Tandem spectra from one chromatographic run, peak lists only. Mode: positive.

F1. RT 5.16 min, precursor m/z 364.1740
102.0331 <49>, 111.0359 <8>, 121.0636 <20>, 126.0540 <7>, 138.0172 <67>, 138.0900 <8>, 154.0486 <18>, 198.1103 <20>, 202.1047 <9>, 204.1025 <9>, 210.0740 <8>, 224.0906 <100>, 225.0945 <20>, 230.1164 <11>, 232.0951 <99>, 233.0975 <14>, 234.1118 <9>, 242.1016 <52>, 243.1040 <10>, 244.1166 <9>, 318.1695 <42>, 364.1716 <21>

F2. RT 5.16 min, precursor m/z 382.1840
112.0382 <8>, 121.0635 <7>, 126.0535 <12>, 137.0585 <6>, 138.0174 <100>, 138.0918 <6>, 139.0229 <5>, 154.0480 <19>, 163.0750 <5>, 174.1067 <6>, 176.0732 <7>, 191.0700 <11>, 192.0694 <4>, 193.0837 <5>, 194.0795 <12>, 198.1104 <17>, 204.0994 <14>, 210.1085 <4>, 224.0899 <16>, 232.0952 <39>, 233.0995 <5>, 242.1009 <7>

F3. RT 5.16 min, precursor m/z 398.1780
109.0296 <17>, 112.0387 <56>, 121.0287 <15>, 122.0589 <36>, 126.0529 <14>, 138.0170 <42>, 138.0893 <15>, 140.0337 <26>, 146.0587 <26>, 148.0378 <100>, 149.0226 <17>, 150.0535 <60>, 163.0611 <27>, 164.0680 <19>, 166.0518 <22>, 176.0307 <21>, 178.0492 <68>, 191.0618 <14>, 191.0706 <38>, 194.0440 <15>, 198.1112 <17>, 207.0636 <27>

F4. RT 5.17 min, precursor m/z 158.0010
106.9919 <100>, 120.0230 <6>, 125.0043 <23>, 130.0086 <6>, 158.0003 <25>

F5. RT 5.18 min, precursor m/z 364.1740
102.0338 <21>, 105.0689 <6>, 110.0196 <11>, 111.0198 <13>, 112.0178 <6>, 112.0400 <7>, 120.0230 <10>, 121.0651 <12>, 125.9857 <6>, 126.0549 <7>, 138.0179 <100>, 138.0897 <8>, 139.0199 <11>, 140.0335 <6>, 154.0491 <14>, 156.1002 <6>, 163.0745 <8>, 191.0687 <15>, 204.1011 <11>, 224.0910 <9>, 232.0970 <41>, 233.1015 <8>

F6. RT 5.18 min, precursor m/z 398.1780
248.0926 <3>, 280.1170 <6>, 308.1136 <16>, 309.1154 <5>, 310.1296 <15>, 311.1328 <3>, 326.1238 <56>, 327.1268 <13>, 328.1374 <3>, 334.1657 <4>, 352.1743 <6>, 362.1589 <14>, 363.1623 <5>, 364.1743 <9>, 380.1698 <48>, 381.1746 <10>, 382.1759 <3>, 382.1931 <2>, 398.1800 <100>

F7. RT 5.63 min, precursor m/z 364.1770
102.0333 <30>, 107.0856 <4>, 111.0365 <6>, 112.0382 <8>, 121.0648 <7>, 121.1019 <7>, 123.0806 <17>, 126.0529 <7>, 131.0850 <5>, 138.0176 <100>, 138.0894 <20>, 139.0221 <5>, 154.0498 <13>, 163.0755 <11>, 176.1089 <4>, 191.0696 <18>, 198.1107 <7>, 204.1003 <10>, 224.0903 <6>, 232.0959 <53>, 233.0975 <12>

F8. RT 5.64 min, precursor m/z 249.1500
105.0665 <18>, 107.0846 <23>, 113.0384 <19>, 119.0845 <31>, 135.1165 <45>, 137.0586 <43>, 145.0991 <19>, 147.1157 <23>, 157.1028 <20>, 175.1459 <28>, 189.0961 <34>, 193.1617 <17>, 201.0520 <17>, 207.9819 <21>, 208.0186 <19>, 209.1158 <28>, 211.1153 <18>, 218.0918 <22>, 230.0595 <39>, 231.1315 <43>, 231.1392 <100>, 235.1296 <22>

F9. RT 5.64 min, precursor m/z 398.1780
121.0637 <10>, 138.0174 <23>, 168.0639 <21>, 190.0483 <18>, 198.1105 <29>, 202.1053 <22>, 224.0897 <100>, 225.0917 <16>, 226.1040 <13>, 232.0948 <80>, 233.0982 <12>, 242.0999 <51>, 244.1160 <15>, 270.0945 <22>, 278.1358 <13>, 306.1302 <21>, 318.1670 <67>, 319.1707 <16>, 324.1400 <15>, 352.1359 <11>, 364.1721 <56>, 365.1755 <18>

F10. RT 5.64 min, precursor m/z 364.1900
112.0374 <10>, 121.0640 <9>, 123.0784 <8>, 126.0529 <6>, 138.0170 <100>, 138.0891 <17>, 139.0206 <8>, 139.0934 <4>, 140.0393 <4>, 154.0477 <14>, 159.1161 <4>, 163.0735 <15>, 191.0665 <16>, 204.1005 <9>, 224.0914 <8>, 232.0954 <37>, 233.0985 <8>

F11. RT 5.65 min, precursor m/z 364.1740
112.0363 <7>, 117.0682 <8>, 119.0850 <4>, 121.0643 <12>, 121.0985 <6>, 129.0679 <6>, 133.0637 <4>, 135.0776 <6>, 138.0178 <100>, 138.0902 <25>, 139.0190 <7>, 145.0661 <6>, 147.0781 <5>, 149.0220 <5>, 154.0478 <11>, 161.0798 <5>, 163.0730 <25>, 176.1032 <5>, 191.0633 <6>, 191.0703 <7>, 204.0988 <6>

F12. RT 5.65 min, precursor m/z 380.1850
123.0791 <17>, 137.0570 <7>, 214.1042 <8>, 226.1045 <11>, 242.0993 <6>, 244.1151 <7>, 248.0877 <8>, 260.1088 <7>, 334.1609 <59>, 335.1630 <13>, 346.1615 <16>, 362.1548 <22>, 363.1596 <6>, 364.1706 <100>, 365.1738 <16>

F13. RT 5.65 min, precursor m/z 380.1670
109.0634 <11>, 111.0793 <23>, 123.0783 <51>, 137.0578 <82>, 138.0172 <25>, 154.0474 <12>, 198.1093 <58>, 214.1045 <18>, 220.0928 <13>, 224.0887 <59>, 226.1048 <36>, 232.0943 <26>, 234.0722 <20>, 240.1179 <11>, 242.0987 <29>, 244.1147 <24>, 248.0889 <100>, 260.1080 <12>, 318.1682 <10>, 334.1607 <73>, 335.1639 <16>, 380.1661 <15>

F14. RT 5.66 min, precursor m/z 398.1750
102.0335 <8>, 112.0385 <13>, 121.0640 <7>, 126.0544 <11>, 138.0175 <100>, 138.0906 <8>, 139.0244 <11>, 154.0483 <16>, 163.0744 <7>, 168.0642 <19>, 190.0491 <7>, 192.0640 <27>, 198.1118 <21>, 204.1001 <5>, 206.0796 <8>, 220.0597 <21>, 224.0904 <37>, 232.0953 <38>, 233.1002 <6>, 242.1006 <12>, 278.1367 <7>, 306.1328 <5>

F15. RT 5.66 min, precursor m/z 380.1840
105.0699 <4>, 109.0642 <41>, 110.0674 <8>, 110.0955 <4>, 111.0778 <6>, 112.0390 <30>, 121.0646 <6>, 124.0381 <6>, 126.0531 <5>, 136.0373 <5>, 137.0588 <22>, 138.0179 <100>, 138.0902 <13>, 139.0204 <6>, 151.0400 <5>, 154.0506 <10>, 161.0598 <4>, 164.0694 <8>, 189.0576 <6>, 192.0652 <6>, 220.0955 <6>

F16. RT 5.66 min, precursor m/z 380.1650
111.0805 <1>, 123.0793 <1>, 137.0582 <1>, 198.1110 <1>, 226.1060 <3>, 244.1164 <2>, 248.0892 <2>, 270.0963 <1>, 334.1622 <16>, 335.1659 <3>, 344.1469 <1>, 346.1622 <1>, 362.1583 <5>, 363.1612 <2>, 364.1730 <9>, 365.1750 <2>, 380.1681 <100>

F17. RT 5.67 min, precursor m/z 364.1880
121.0641 <12>, 123.0795 <25>, 138.0175 <48>, 138.0905 <11>, 139.0221 <6>, 154.0489 <6>, 198.1120 <16>, 204.1008 <7>, 224.0907 <65>, 225.0908 <5>, 230.1163 <6>, 232.0949 <100>, 233.0998 <14>, 234.0739 <15>, 234.1014 <5>, 234.1110 <11>, 242.1009 <32>, 244.1174 <14>, 270.0963 <11>, 300.1574 <7>, 318.1687 <38>, 320.1845 <7>

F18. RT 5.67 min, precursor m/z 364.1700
112.0385 <7>, 121.0615 <6>, 123.0803 <10>, 126.0532 <5>, 135.0775 <4>, 138.0172 <100>, 138.0902 <27>, 139.0194 <6>, 154.0489 <9>, 163.0743 <5>, 191.0682 <22>, 204.1007 <11>, 224.0929 <10>, 232.0943 <36>, 233.0987 <5>

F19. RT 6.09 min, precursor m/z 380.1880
102.0343 <6>, 109.0651 <45>, 110.0685 <6>, 110.0973 <8>, 111.0203 <5>, 111.0814 <6>, 112.0179 <5>, 112.0399 <25>, 124.0402 <7>, 133.0656 <6>, 136.0765 <8>, 137.0599 <22>, 138.0191 <100>, 138.0920 <32>, 139.0221 <10>, 152.0336 <5>, 154.0504 <9>, 161.0604 <6>, 164.0725 <9>, 189.0563 <8>, 192.0671 <8>, 217.0529 <6>

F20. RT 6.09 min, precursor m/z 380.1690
226.1071 <3>, 248.0914 <3>, 334.1646 <9>, 335.1684 <2>, 344.1493 <4>, 362.1599 <45>, 363.1634 <11>, 364.1729 <7>, 380.1706 <100>

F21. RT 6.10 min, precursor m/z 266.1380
124.0387 <10>, 152.0337 <13>, 157.0476 <5>, 169.0369 <10>, 184.0602 <100>, 185.0636 <11>, 266.1399 <4>

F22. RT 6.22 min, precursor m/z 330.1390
107.0871 <12>, 110.0214 <13>, 122.0601 <16>, 123.0449 <15>, 132.0453 <56>, 135.0814 <22>, 146.0605 <16>, 150.0558 <43>, 160.0408 <40>, 164.0717 <13>, 178.0511 <66>, 186.0567 <11>, 200.0364 <14>, 214.0509 <12>, 220.0631 <13>, 228.0316 <13>, 232.0622 <87>, 233.0656 <14>, 246.0417 <100>, 246.0792 <21>, 247.0452 <13>, 258.0782 <29>

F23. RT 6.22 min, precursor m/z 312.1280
105.0691 <46>, 107.0469 <31>, 107.0863 <96>, 109.0649 <28>, 110.0259 <30>, 115.0560 <25>, 118.0646 <52>, 122.0637 <35>, 123.0402 <37>, 123.0477 <100>, 132.0423 <33>, 135.0820 <48>, 146.0600 <54>, 150.0539 <61>, 154.0666 <27>, 158.0593 <35>, 164.0701 <54>, 172.0728 <26>, 178.0504 <39>, 186.0526 <40>, 232.0628 <42>, 296.0984 <30>

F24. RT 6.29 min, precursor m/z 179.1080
102.0149 <21>, 102.0344 <71>, 105.0710 <66>, 107.0856 <16>, 109.1033 <27>, 110.0204 <89>, 111.0206 <59>, 112.0181 <38>, 117.0711 <45>, 118.0647 <16>, 118.0724 <24>, 120.0205 <16>, 120.0263 <32>, 121.0664 <73>, 121.1032 <25>, 123.0793 <17>, 125.9850 <24>, 125.9900 <18>, 130.0083 <32>, 136.0859 <14>, 159.0617 <30>, 179.1088 <100>

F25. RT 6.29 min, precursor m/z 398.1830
109.0284 <8>, 112.0408 <11>, 121.0655 <5>, 126.0555 <8>, 138.0197 <100>, 138.0915 <28>, 139.0256 <9>, 149.0244 <4>, 150.0553 <9>, 152.0376 <5>, 154.0497 <5>, 168.0658 <8>, 190.0505 <5>, 191.0712 <5>, 192.0666 <20>, 198.1136 <4>, 206.0807 <4>, 220.0633 <8>

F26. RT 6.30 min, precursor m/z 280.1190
183.0162 <11>, 184.0601 <26>, 198.0397 <100>, 198.0781 <5>, 199.0405 <8>, 216.0659 <8>, 229.0743 <4>, 232.0601 <15>, 247.0867 <6>, 262.1066 <4>, 280.1218 <4>

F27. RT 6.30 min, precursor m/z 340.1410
124.0370 <6>, 133.0637 <6>, 137.0137 <5>, 138.0167 <4>, 152.0332 <7>, 157.0351 <4>, 159.0454 <8>, 183.0156 <55>, 184.0184 <6>, 184.0610 <21>, 198.0403 <100>, 198.0755 <4>, 199.0384 <6>, 201.0269 <9>, 229.0750 <4>, 232.0591 <19>, 246.0780 <4>, 247.0852 <7>

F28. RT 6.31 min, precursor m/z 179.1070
102.0145 <12>, 102.0341 <90>, 110.0194 <66>, 111.0207 <100>, 111.0404 <14>, 112.0180 <27>, 112.9831 <15>, 113.0210 <14>, 113.9630 <12>, 115.0546 <23>, 120.0241 <22>, 123.1164 <24>, 125.9861 <27>, 130.0071 <21>, 138.0307 <14>, 179.1043 <39>, 179.1110 <13>

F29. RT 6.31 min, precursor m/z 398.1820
121.0639 <14>, 138.0179 <49>, 138.0926 <24>, 168.0651 <14>, 190.0519 <30>, 224.0923 <58>, 232.0984 <100>, 233.1049 <23>, 234.0775 <56>, 242.1038 <19>, 246.1126 <15>, 252.0878 <36>, 266.1036 <14>, 270.0964 <22>, 306.1353 <26>, 318.1717 <60>, 324.1475 <21>, 334.1303 <22>, 346.1684 <26>, 352.1418 <13>, 364.1764 <61>, 365.1849 <25>

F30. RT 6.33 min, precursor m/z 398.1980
109.0322 <14>, 110.1009 <8>, 112.0419 <19>, 121.0307 <10>, 123.0431 <6>, 126.0551 <20>, 130.0650 <11>, 138.0199 <100>, 138.0925 <25>, 139.0278 <25>, 150.0619 <7>, 152.0353 <6>, 154.0509 <8>, 164.0360 <6>, 168.0703 <13>, 191.0590 <6>, 192.0687 <20>, 194.9731 <7>, 216.0655 <10>, 217.1099 <7>, 219.0665 <6>, 254.0428 <7>

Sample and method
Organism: Fungi
Mass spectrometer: Xevo G2-S QTof
Study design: Metabolomic profiling of a collection of fungal isolates from the Brazilian Amazon, analysed by LC-MS for molecular networking. No experimental groups or comparisons are defined.
Setting: Brazilian Amazon
Method: Xevo G2-S QTof
Project: Metabolomic data of Fungus from Brazilian amazon
